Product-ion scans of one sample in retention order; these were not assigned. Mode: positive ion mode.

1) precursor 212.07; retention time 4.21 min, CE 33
195.09 (100), 194.38 (15), 193.17 (8), 149.06 (2), 179.08 (2), 164.97 (1), 167.01 (1), 183.15 (1), 169.00 (1), 175.08 (1)

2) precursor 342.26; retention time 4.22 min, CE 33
325.12 (100), 326.06 (2)

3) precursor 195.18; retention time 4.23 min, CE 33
133.94 (100), 134.98 (28), 132.93 (4)

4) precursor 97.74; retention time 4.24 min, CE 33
97.91 (100), 54.92 (2), 68.83 (2)

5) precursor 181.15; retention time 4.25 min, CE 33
133.96 (100), 133.03 (60), 135.05 (25), 163.06 (23), 161.97 (4), 149.00 (4), 132.13 (4), 164.09 (3), 160.97 (3), 136.02 (2)

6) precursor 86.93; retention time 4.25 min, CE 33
86.97 (100), 85.94 (62)

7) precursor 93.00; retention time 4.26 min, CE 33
92.95 (100), 60.89 (3), 74.04 (2)

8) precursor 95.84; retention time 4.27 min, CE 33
95.91 (100), 94.92 (59)

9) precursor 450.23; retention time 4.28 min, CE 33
433.34 (100)

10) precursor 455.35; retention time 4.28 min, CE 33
327.23 (100), 411.32 (26), 367.40 (16), 385.11 (15), 437.26 (13), 328.30 (13), 311.34 (12), 412.14 (9), 257.32 (3), 296.37 (3)

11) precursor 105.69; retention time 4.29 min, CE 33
105.89 (100), 87.92 (10), 86.93 (5), 89.00 (3), 59.89 (3), 73.02 (2), 76.95 (1)

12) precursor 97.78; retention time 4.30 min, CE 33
97.87 (100), 68.84 (2), 69.97 (1)

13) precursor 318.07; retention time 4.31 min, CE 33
282.91 (100), 265.21 (87), 247.16 (59), 185.14 (58), 184.49 (13), 300.31 (8), 167.13 (7), 229.18 (3), 289.15 (3), 301.19 (3)

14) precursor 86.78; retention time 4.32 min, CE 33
86.81 (100), 69.02 (1), 58.92 (1), 70.06 (1)

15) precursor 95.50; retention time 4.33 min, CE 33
95.86 (100), 94.96 (80)

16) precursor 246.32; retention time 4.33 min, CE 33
228.26 (100), 229.29 (16), 105.97 (15), 87.81 (15), 101.99 (13), 202.12 (5)

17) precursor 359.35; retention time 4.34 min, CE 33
313.29 (100), 317.35 (24), 312.46 (13), 314.30 (11), 316.42 (6), 318.35 (3), 315.46 (1), 341.33 (1)

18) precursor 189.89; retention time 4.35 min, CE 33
172.87 (100), 171.11 (8), 156.99 (5), 161.98 (1), 161.09 (1), 154.95 (1), 157.88 (1)

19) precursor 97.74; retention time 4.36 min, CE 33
97.90 (100), 68.90 (2), 54.90 (2), 69.91 (1)

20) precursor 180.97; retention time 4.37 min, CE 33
134.00 (100), 132.97 (65), 163.00 (35), 134.93 (18), 162.14 (8), 131.92 (5), 149.07 (5), 164.00 (4), 160.97 (3), 147.92 (1)

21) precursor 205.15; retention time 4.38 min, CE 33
187.12 (100), 186.05 (43), 170.02 (28), 169.07 (9), 188.07 (6), 148.99 (3), 173.03 (2), 174.14 (1), 172.07 (1), 148.31 (1)

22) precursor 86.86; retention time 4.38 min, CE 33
86.88 (100), 68.90 (1)

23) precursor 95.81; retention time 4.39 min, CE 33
95.99 (100), 94.88 (62)

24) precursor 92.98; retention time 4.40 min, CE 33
92.95 (100), 60.94 (2), 74.85 (1), 72.97 (1), 60.05 (1)

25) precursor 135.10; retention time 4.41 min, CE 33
135.06 (100), 88.93 (88), 106.89 (4), 116.95 (2), 102.84 (2), 101.98 (2), 90.90 (1), 116.09 (1), 87.93 (1), 117.98 (1)

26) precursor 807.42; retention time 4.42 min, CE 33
645.42 (100), 775.45 (51), 613.45 (40), 684.42 (19), 522.42 (6), 652.46 (3), 492.37 (3), 490.42 (2), 595.42 (2), 448.40 (1)

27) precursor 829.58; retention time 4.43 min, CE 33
797.39 (100), 798.47 (41), 753.57 (3), 676.54 (3), 675.52 (3), 754.57 (2)

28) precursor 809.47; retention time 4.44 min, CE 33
776.42 (100), 646.30 (55), 775.39 (40), 614.44 (33), 777.42 (25), 645.30 (21), 613.37 (20), 685.49 (10), 647.32 (10), 615.41 (7)

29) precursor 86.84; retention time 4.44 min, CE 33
86.91 (100), 85.89 (66)

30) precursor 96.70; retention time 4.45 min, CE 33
96.91 (100), 68.89 (1)

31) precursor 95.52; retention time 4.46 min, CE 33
66.92 (100)

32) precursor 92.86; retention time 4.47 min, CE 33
93.06 (100), 60.87 (2), 74.03 (1)

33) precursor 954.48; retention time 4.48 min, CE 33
792.44 (100), 791.84 (23), 639.34 (14), 831.53 (14), 669.33 (11), 760.32 (9), 627.48 (8), 922.48 (8), 793.44 (5), 923.62 (2)

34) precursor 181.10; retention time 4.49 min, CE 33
134.06 (100), 132.97 (68), 162.98 (27), 135.01 (22), 162.03 (5), 131.96 (4), 148.92 (4), 164.01 (3), 160.95 (3), 136.00 (1)

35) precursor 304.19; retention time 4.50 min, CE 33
286.80 (100), 199.08 (19), 285.23 (8), 285.86 (3), 110.95 (2), 271.12 (1), 269.17 (1)

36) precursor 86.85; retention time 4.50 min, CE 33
86.83 (100), 85.92 (78)

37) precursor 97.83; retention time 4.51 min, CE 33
97.94 (100), 68.91 (3), 54.80 (1)

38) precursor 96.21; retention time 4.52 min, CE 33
95.84 (100), 94.96 (36)

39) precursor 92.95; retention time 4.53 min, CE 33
92.95 (100), 60.98 (5), 74.87 (1)

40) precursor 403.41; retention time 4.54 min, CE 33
385.35 (100), 234.17 (71), 357.36 (66), 359.29 (27), 190.00 (22), 386.35 (20), 358.30 (18), 313.27 (17), 384.36 (12), 235.06 (9)

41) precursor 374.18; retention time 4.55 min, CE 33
356.94 (100), 234.96 (17), 253.12 (8), 339.18 (6), 338.55 (2), 355.33 (2), 321.09 (1), 217.21 (1)

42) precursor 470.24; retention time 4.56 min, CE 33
453.41 (100)

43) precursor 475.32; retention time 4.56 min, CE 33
457.27 (100), 347.31 (31), 458.27 (20), 431.26 (16), 239.09 (7), 456.52 (7), 243.08 (7), 462.26 (6), 436.26 (5), 429.22 (4)

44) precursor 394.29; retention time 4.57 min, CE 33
377.05 (100), 209.11 (86), 191.07 (10), 341.21 (1)

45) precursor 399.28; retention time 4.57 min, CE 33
381.20 (100), 339.38 (78), 380.29 (61), 366.86 (47), 309.46 (37), 363.13 (36), 353.57 (28), 308.53 (23), 335.33 (21), 331.27 (19)

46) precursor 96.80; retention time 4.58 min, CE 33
95.88 (100), 96.85 (65)

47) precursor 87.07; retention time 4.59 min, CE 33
86.93 (100), 68.91 (1)

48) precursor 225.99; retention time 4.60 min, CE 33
209.03 (100)

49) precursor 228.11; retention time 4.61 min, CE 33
210.05 (100), 210.97 (4)

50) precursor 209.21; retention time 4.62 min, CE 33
134.04 (100), 135.01 (54), 133.05 (19), 135.95 (8)

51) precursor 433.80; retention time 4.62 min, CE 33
415.24 (100), 414.59 (49), 416.35 (37), 285.13 (35), 255.19 (29), 387.20 (29), 417.47 (26), 323.13 (22), 231.13 (20), 388.47 (18)

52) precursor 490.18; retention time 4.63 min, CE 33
473.40 (100)

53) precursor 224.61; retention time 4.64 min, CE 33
165.07 (100), 207.04 (82), 205.81 (60), 177.99 (56), 179.09 (33), 207.94 (21), 121.03 (20), 189.18 (19), 147.00 (19), 161.09 (18)

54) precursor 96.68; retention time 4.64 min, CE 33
96.78 (100), 54.91 (1), 78.95 (1)

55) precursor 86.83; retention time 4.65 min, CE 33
86.82 (100), 68.97 (1), 58.93 (1)

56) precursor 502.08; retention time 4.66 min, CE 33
269.27 (100), 287.17 (100), 449.20 (56), 484.21 (25), 431.38 (21), 259.17 (14), 203.24 (9), 213.29 (9), 413.21 (8), 199.15 (6)

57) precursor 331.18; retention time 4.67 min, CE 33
314.13 (100), 313.21 (75), 312.36 (57), 257.33 (26), 295.32 (18), 298.21 (15), 284.16 (14), 285.21 (10), 121.92 (10), 299.35 (7)

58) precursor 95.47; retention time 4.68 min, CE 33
95.91 (100), 94.91 (51)

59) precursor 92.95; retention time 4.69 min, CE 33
92.91 (100), 60.83 (2), 75.03 (2)

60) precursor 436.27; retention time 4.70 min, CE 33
401.26 (100), 419.07 (21), 245.22 (1)

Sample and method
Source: Nicotiana tabacum
Run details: material: leaf; method: LC-MS positive ion mode, Thermo LTQ; strain: White Burley
Project: M-CMV infected Nicotiana tabacum
